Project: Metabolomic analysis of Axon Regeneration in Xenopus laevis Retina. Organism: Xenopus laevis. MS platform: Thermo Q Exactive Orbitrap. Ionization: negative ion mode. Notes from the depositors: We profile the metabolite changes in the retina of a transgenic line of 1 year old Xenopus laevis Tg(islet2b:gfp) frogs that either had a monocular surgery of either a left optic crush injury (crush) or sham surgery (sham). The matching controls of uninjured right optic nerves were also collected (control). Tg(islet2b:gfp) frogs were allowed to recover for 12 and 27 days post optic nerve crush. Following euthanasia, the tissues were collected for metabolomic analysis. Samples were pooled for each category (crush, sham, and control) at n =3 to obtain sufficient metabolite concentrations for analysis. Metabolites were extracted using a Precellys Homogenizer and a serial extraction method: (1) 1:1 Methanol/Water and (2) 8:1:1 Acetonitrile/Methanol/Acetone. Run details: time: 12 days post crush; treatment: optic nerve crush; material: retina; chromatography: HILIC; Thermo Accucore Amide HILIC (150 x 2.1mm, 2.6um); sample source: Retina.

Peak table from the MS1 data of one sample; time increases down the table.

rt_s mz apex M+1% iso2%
318 204.8887 4.6e4 - -
318 270.8799 4.3e4 - -
318 166.9148 3.6e4 - -
318 288.8513 3.5e4 - -
318 260.8510 2.9e4 - -
318 370.8152 2.7e4 - -
318 285.0364 2.7e4 - -
318 184.8309 2.4e4 - -
318 298.8806 2.4e4 - -
318 193.9262 2.3e4 - -
318 250.0934 2.0e4 - -
318 360.7863 1.8e4 - -
318 362.7841 1.6e4 - -
318 364.8700 1.4e4 - -
319 134.8942 1.9e5 - -
319 87.7218 1.9e4 - -
320 107.0224 1.3e4 - -
321 130.9567 3.3e5 - -
321 120.9267 2.3e5 - -
321 321.2108 1.1e5 - -
321 156.0560 4.7e4 - -
321 146.0450 3.6e4 - -
321 134.0459 2.2e4 - -
321 789.4898 1.7e4 - -
321 159.0655 1.6e4 - -
322 102.0185 1.2e4 - -
323 91.0189 1.3e4 - -
324 186.1031 2.8e5 - -
324 135.0749 7.1e4 - -
324 136.1065 6.1e4 - -
325 136.8908 1.6e5 - -
325 90.9795 7.6e4 - -
327 789.4704 1.3e4 - -
328 80.9735 3.2e5 - -
328 135.8938 7.1e4 - -
328 91.0259 6.6e4 - -
328 90.9790 6.3e4 - -
328 91.0155 2.9e4 - -
328 136.8920 1.5e4 - -
328 90.9532 1.2e4 - -
330 91.0040 4.7e5 5 -
330 91.0045 1.6e5 - -
330 135.0287 9.0e4 - -
330 91.0055 8.7e4 - -
330 208.9342 3.9e4 - -
330 172.9572 1.6e4 - -
330 148.0429 1.6e4 - -
330 242.0517 1.2e4 - -
330 257.9837 1.1e4 - -
332 82.9706 4.7e5 - -
332 116.9273 3.2e5 - -
332 136.8907 2.0e5 - -
332 137.0081 1.8e5 - -
332 132.9224 1.8e5 - -
332 131.9145 1.4e5 - -
332 172.0833 6.6e4 - -
332 188.9489 3.9e4 - -
332 236.0774 1.6e4 - -
332 210.9312 1.2e4 - -
333 179.0554 2.3e5 6 -
333 102.9556 2.3e5 - -
333 132.8664 2.1e5 - -
333 135.0289 1.5e5 - -
333 130.9566 1.5e5 - -
333 173.0843 1.5e5 - -
333 187.9412 1.3e5 - -
333 269.0880 1.1e5 13 -
333 157.0110 8.7e4 - -
333 172.0912 8.2e4 - -
333 171.9461 8.0e4 - -
333 262.1199 8.0e4 - -
333 127.0002 7.2e4 - -
333 232.1089 5.8e4 - -
333 293.0493 4.7e4 - -
333 260.1405 4.6e4 - -
333 264.9345 4.5e4 - -
333 119.0339 4.0e4 - -
333 246.1248 3.8e4 - -
333 245.9472 3.2e4 - -
333 255.0722 2.1e4 - -
333 231.0707 1.9e4 - -
333 149.0446 1.7e4 - -
333 87.7224 1.7e4 - -
333 198.9445 1.6e4 - -
333 244.8767 1.6e4 - -
333 207.0505 1.3e4 - -
333 146.9820 1.2e4 - -
334 217.0294 2.3e5 5 -
334 180.9724 1.7e5 - -
334 189.9310 1.2e5 - -
334 172.0838 1.0e5 - -
334 249.9417 6.3e4 - -
334 182.0219 6.0e4 - -
334 126.0021 4.5e4 - -
334 275.1082 4.0e4 - -
334 128.0342 3.2e4 - -
334 161.0447 3.1e4 - -
334 258.0467 3.1e4 - -
334 263.0178 3.0e4 - -
334 207.9684 2.5e4 - -
334 150.9406 2.5e4 - -
334 172.0941 2.3e4 - -
334 184.0190 2.0e4 - -
334 125.0096 1.7e4 - -
334 194.9237 1.6e4 - -
334 87.7216 1.6e4 - -
334 197.9393 1.5e4 - -
334 172.1479 1.4e4 - -
334 214.0484 1.3e4 - -
334 91.8757 1.3e4 - -
335 264.8611 1.4e4 - -
335 285.9086 1.2e4 - -
338 231.0814 4.7e5 - -
338 125.8991 4.5e5 3 33
338 172.8671 3.9e5 - -
338 221.0525 3.6e5 - -
338 82.9528 3.2e5 - -
338 125.8980 3.1e5 4 47
338 82.9706 3.0e5 - -
338 286.0810 2.6e5 - -
338 186.1030 2.6e5 13 -
338 155.8732 2.5e5 - -
338 164.8353 2.3e5 - -
338 223.7982 1.5e5 - -
338 84.9499 1.1e5 - -
338 256.0494 1.1e5 - -
338 104.9526 1.1e5 - -
338 223.0496 1.0e5 - -
338 185.0756 1.0e5 - -
338 194.9147 1.0e5 - -
338 225.7955 9.7e4 - -
338 157.8715 9.1e4 - -
338 235.0835 8.3e4 12 -
338 248.8870 8.1e4 - -
338 184.8858 7.3e4 - -
338 179.9021 6.9e4 - -
338 135.9699 6.3e4 - -
338 381.1601 6.1e4 - -
338 250.1116 5.9e4 15 -
338 174.8641 5.9e4 - -
338 188.9325 5.4e4 - -
338 158.8459 5.0e4 - -
338 178.9035 4.6e4 - -
338 236.0957 4.6e4 - -
338 186.8829 4.0e4 - -
338 222.0800 3.9e4 - -
338 258.0466 3.8e4 - -
338 196.9118 3.6e4 - -
338 171.8702 3.4e4 - -
338 169.8732 3.3e4 - -
338 181.9653 3.3e4 - -
338 138.9058 3.3e4 - -
338 181.8993 3.2e4 - -
338 92.9268 3.2e4 - -
338 254.9056 3.1e4 - -
338 192.9283 3.1e4 - -
338 257.9190 2.9e4 - -
338 305.9634 2.6e4 - -
338 220.0492 2.5e4 - -
338 307.9607 2.4e4 - -
338 100.0028 2.4e4 - -
338 166.8324 2.4e4 - -
338 203.9467 2.3e4 - -
338 227.7935 2.2e4 - -
338 247.8900 2.2e4 - -
338 219.0904 2.1e4 - -
338 142.8956 1.9e4 - -
338 250.8840 1.9e4 - -
338 316.8745 1.7e4 - -
338 238.8582 1.6e4 - -
338 145.9407 1.6e4 - -
338 146.9074 1.5e4 - -
338 178.8147 1.5e4 - -
338 114.9351 1.4e4 - -
338 183.9197 1.4e4 - -
338 176.8166 1.4e4 - -
338 98.9056 1.3e4 - -
338 144.8939 1.2e4 - -
338 97.0282 1.1e4 - -
338 304.0709 1.1e4 - -
339 180.9723 2.9e5 4 -
339 221.8002 1.8e5 - -
339 258.9159 1.3e5 - -
339 248.9604 8.7e4 - -
339 191.9942 6.6e4 - -
339 157.8702 4.3e4 - -
339 326.9035 3.1e4 - -
339 230.0781 3.0e4 - -
339 272.9317 2.3e4 - -
339 299.0692 2.1e4 - -
339 332.9221 2.0e4 - -
339 245.0432 1.8e4 - -
339 342.8774 1.8e4 - -
339 239.0770 1.7e4 - -
339 524.2782 1.4e4 - -
339 262.9761 1.4e4 - -
339 262.9028 1.4e4 - -
340 238.9315 3.6e4 - -
340 156.0558 2.8e4 - -
340 172.9405 2.6e4 - -
